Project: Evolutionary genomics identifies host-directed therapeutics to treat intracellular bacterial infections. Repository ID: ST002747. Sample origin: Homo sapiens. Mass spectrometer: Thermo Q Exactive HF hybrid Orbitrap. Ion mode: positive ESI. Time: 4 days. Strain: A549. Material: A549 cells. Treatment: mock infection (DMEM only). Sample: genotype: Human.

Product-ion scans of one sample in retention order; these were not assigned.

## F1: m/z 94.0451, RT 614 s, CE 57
56.7027 21
59.7737 24
71.0294 100
82.5373 29

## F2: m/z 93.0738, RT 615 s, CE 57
53.8662 82
54.0049 79
67.3319 76
67.6139 73
69.8892 100
73.1522 85
74.5424 80
85.5704 79
86.9446 80
88.7725 79

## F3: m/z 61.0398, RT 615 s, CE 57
61.0398 100

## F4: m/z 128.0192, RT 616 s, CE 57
82.0651 100
83.9764 28

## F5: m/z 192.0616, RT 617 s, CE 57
86.9931 15
96.0451 13
100.0243 21
105.0037 23
128.0193 100
146.0293 19
169.8859 12

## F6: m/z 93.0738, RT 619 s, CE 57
52.6662 75
58.7783 80
67.9238 79
93.0738 100

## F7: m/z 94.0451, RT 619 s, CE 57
50.5703 22
51.2389 21
58.1494 25
70.4045 19
71.0291 100

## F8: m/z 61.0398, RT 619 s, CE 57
61.0398 100

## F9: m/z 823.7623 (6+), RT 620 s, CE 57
813.9270 4
818.4241 3
820.4258 3
820.5851 4
820.7540 5
820.9282 5
821.0938 3
823.7595 100
916.8825 3
917.0751 4

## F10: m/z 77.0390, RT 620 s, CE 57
50.0154 27
51.0232 100
53.0389 22
54.9693 6
73.6774 5
77.0387 35

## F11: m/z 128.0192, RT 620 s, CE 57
55.0543 33
82.0648 100

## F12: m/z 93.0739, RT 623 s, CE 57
53.0242 73
53.9835 92
54.0135 100
54.0993 73

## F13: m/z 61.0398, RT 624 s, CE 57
61.0398 100

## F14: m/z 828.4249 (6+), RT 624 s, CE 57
810.5830 6
810.7394 5
810.9136 10
818.4136 5
825.2500 10
825.4129 6
825.7525 6
826.6835 7
828.4221 100
993.4977 6

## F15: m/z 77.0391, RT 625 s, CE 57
50.0153 34
51.0232 100
52.7652 7
53.0389 18
77.0385 33

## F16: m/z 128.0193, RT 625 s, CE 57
55.0544 43
82.0653 100

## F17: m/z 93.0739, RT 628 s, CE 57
54.4205 78
59.0340 81
82.3798 74
93.0738 100

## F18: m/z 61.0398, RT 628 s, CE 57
52.8589 2
61.0398 100

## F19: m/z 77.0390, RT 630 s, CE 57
50.0154 26
51.0232 100
53.0388 15
57.3642 7
77.0385 37

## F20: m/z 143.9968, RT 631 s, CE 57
54.4384 49
64.4594 51
64.7040 47
93.5763 47
98.0600 100
98.0967 60
116.9727 59

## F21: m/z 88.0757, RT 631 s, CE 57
70.0652 34
88.0757 100

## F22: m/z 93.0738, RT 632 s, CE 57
64.9235 81
78.6738 90
93.0738 100

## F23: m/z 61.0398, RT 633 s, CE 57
61.0398 100

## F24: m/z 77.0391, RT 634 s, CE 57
50.0154 20
51.0232 100
51.5009 5
53.0387 23
58.4804 5
58.7411 5
65.2971 6
69.4624 5
77.0386 30

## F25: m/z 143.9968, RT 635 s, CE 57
70.0806 85
98.0601 81
98.0958 100
116.9723 84

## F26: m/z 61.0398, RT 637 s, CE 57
61.0398 100

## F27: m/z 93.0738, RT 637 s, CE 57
56.7138 75
66.0452 73
71.1131 86
73.8202 75
78.9274 100
84.5193 79

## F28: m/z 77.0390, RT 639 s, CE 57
50.0155 19
51.0232 100
53.0390 16
77.0386 35

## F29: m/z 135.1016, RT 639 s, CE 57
73.0650 100
80.0498 82
98.0436 85
107.0490 98

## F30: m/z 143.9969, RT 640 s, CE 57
63.8903 57
71.9193 56
98.0604 100
98.0969 64

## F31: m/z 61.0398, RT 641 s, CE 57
52.1440 2
61.0398 100

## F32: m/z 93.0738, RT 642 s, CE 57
58.0050 93
59.5515 100
79.1806 87

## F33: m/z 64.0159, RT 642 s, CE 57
62.1203 100

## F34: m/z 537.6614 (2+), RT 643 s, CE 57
97.0285 86
188.9249 70
250.8822 56
268.8908 44
286.0692 71
330.8457 100
407.8483 77
425.8596 79
443.8711 52
447.1371 88

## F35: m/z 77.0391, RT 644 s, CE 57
50.0154 22
51.0232 100
53.0388 19
64.5522 5
67.1606 5
77.0387 32

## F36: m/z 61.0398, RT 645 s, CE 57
61.0398 100

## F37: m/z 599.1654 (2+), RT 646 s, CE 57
86.0601 51
98.9840 66
127.0385 44
162.0762 100
216.6676 64
286.0685 84
487.6077 52
509.1343 74
571.1301 72
732.1967 65

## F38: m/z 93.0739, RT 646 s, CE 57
52.6962 100
55.9428 82
56.4671 88
80.6475 93

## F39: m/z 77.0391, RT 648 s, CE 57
50.0154 25
50.9900 4
51.0232 100
53.0389 25
77.0387 31

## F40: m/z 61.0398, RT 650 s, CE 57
61.0398 100

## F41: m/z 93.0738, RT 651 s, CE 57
63.5168 100

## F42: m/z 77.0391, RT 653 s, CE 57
50.0155 27
51.0233 100
53.0389 21
60.1554 4
65.1383 4
77.0385 36

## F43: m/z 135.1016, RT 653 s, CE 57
73.0649 96
74.0072 50
95.0493 100
107.0490 72

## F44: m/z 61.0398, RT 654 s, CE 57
57.5703 2
58.8084 2
61.0399 100

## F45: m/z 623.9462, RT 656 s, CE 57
136.0621 100
154.6719 23
175.6734 22
249.5554 23
325.1433 22
539.3532 25

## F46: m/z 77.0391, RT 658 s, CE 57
50.0154 26
51.0232 100
53.0389 26
60.5082 7
77.0387 32

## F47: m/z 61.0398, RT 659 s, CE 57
59.8337 2
61.0398 100

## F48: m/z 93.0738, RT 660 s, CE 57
50.6884 93
56.4634 98
59.3510 100

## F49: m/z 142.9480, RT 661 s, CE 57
53.0391 80
62.0434 84
76.0380 100
84.9062 75

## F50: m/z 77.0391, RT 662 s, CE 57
50.0154 20
51.0233 100
53.0389 21
65.1043 5
70.7964 6
77.0387 37

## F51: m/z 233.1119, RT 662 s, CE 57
53.0389 32
95.0494 79
105.0450 37
142.9963 55
160.0224 40
216.0863 100

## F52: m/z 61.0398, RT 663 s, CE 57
52.2634 2
54.4548 2
61.0398 100

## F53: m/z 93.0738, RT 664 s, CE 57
81.0109 100
83.9774 96
93.0741 92

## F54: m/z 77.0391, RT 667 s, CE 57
50.0155 26
51.0233 100
51.2757 6
53.0389 20
58.8634 5
67.0539 6
77.0388 41

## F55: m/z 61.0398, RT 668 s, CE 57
61.0399 100

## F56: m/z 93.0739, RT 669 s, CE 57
64.3269 82
79.2833 100
82.6337 90

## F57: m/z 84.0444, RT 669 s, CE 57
56.0497 40
84.0445 100

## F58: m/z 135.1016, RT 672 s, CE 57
60.9263 51
73.0647 100
107.0483 59
107.0603 80

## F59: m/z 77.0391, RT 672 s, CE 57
50.0155 18
51.0232 100
53.0389 18
77.0387 32

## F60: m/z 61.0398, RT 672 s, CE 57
61.0398 100

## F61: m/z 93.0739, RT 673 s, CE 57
61.7915 98
83.9833 100
85.4362 98

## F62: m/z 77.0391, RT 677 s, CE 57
50.0154 26
51.0232 100
53.0387 15
59.3348 5
59.5527 4
62.1538 4
69.2304 4
77.0385 30

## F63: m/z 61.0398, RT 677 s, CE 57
54.0597 2
61.0398 100

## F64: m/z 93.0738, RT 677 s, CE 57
87.1489 100
89.8904 83

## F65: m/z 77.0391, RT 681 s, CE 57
50.0154 26
51.0232 100
52.4848 4
53.0388 23
58.3115 6
67.8442 5
77.0387 31

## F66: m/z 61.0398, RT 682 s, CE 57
61.0398 100

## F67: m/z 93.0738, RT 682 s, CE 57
62.3919 94
91.0784 100

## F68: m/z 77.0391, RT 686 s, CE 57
50.0154 22
51.0232 100
53.0388 15
56.7880 3
57.9807 3
59.1061 4
63.0081 3
65.5353 4
71.9966 4
77.0387 29

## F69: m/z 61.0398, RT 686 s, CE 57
50.3705 1
52.4127 1
52.6578 1
55.6901 1
55.8927 2
56.7468 1
58.9665 1
59.1294 1
59.3599 1
61.0398 100

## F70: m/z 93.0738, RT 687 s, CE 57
80.5252 100
83.0484 73
83.9013 75

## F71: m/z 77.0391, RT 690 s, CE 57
50.0154 24
51.0232 100
51.8450 5
53.0388 20
72.1430 4
77.0387 32

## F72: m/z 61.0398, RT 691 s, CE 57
51.5947 1
61.0398 100

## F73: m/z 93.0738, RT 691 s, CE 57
73.6372 91
75.1004 100
75.4831 89

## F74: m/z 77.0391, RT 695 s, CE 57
50.0154 17
51.0232 100
53.0389 21
57.3892 5
68.6944 4
77.0387 31

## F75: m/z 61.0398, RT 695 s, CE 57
59.1414 1
61.0398 100

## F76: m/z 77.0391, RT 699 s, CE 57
50.0154 27
51.0232 100
52.5711 4
52.6358 3
53.0388 26
62.4633 3
71.1935 4
77.0386 37

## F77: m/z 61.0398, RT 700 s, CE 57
52.5118 1
61.0398 100

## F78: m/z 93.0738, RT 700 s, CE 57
52.0724 82
53.0450 90
56.7241 93
56.9170 88
69.8620 85
74.2150 100

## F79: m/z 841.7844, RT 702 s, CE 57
408.8878 19
454.2343 27
631.3428 34
794.4037 100
795.4079 49
797.4283 22
825.8573 23
827.3235 35
833.2647 22
835.9007 19

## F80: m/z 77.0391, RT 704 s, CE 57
50.0154 21
50.0176 3
51.0232 100
53.0388 18
77.0386 31

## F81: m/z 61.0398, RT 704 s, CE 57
51.4801 1
51.6466 1
52.0658 1
52.3631 1
52.5080 1
54.2298 1
55.1114 1
55.6399 1
57.7402 2
61.0398 100

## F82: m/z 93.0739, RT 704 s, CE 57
55.7425 78
63.3267 100
73.1898 98

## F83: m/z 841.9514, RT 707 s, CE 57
631.3434 38
764.3171 16
779.7162 16
794.4085 100
795.4128 39
826.8433 17
827.4586 19
827.6308 18
839.0264 22

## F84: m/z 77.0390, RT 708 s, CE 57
50.0154 17
51.0232 100
53.0389 22
60.7887 3
73.6115 3
77.0387 26

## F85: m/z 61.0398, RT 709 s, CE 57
61.0399 100

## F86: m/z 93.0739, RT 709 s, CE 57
58.7902 87
60.0238 83
84.1430 100
84.6072 79

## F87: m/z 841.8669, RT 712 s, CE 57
428.2151 15
631.3408 25
787.4385 14
792.6292 15
794.4030 100
795.4019 33
819.3379 18
829.3367 15
834.7589 13
841.8761 32

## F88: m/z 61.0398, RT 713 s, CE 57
61.0398 100

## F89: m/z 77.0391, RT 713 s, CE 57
50.0154 19
51.0232 100
53.0388 21
66.8741 5
77.0387 31

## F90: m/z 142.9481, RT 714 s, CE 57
53.9255 47
53.9582 38
69.0361 39
95.0494 100

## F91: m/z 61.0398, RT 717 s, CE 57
61.0398 100

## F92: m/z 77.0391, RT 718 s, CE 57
50.0154 24
51.0232 100
53.0388 27
57.6365 5
59.1449 6
61.6840 6
69.6918 6
77.0387 31

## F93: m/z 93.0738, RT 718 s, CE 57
62.2900 98
78.1357 100

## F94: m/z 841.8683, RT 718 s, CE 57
631.3381 35
790.3196 26
792.7204 38
794.3995 100
795.4063 58
805.1466 21
809.2296 33
810.4383 26
818.7625 26
835.9084 31

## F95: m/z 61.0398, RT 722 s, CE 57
61.0398 100

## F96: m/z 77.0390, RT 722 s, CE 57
50.0154 19
51.0232 100
53.0388 22
58.9089 6
77.0387 43

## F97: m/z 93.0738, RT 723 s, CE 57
53.0418 99
55.9687 83
60.9315 80
72.0745 88
73.0254 87
76.9030 88
77.9582 77
78.8824 74
82.0081 100
86.9093 85
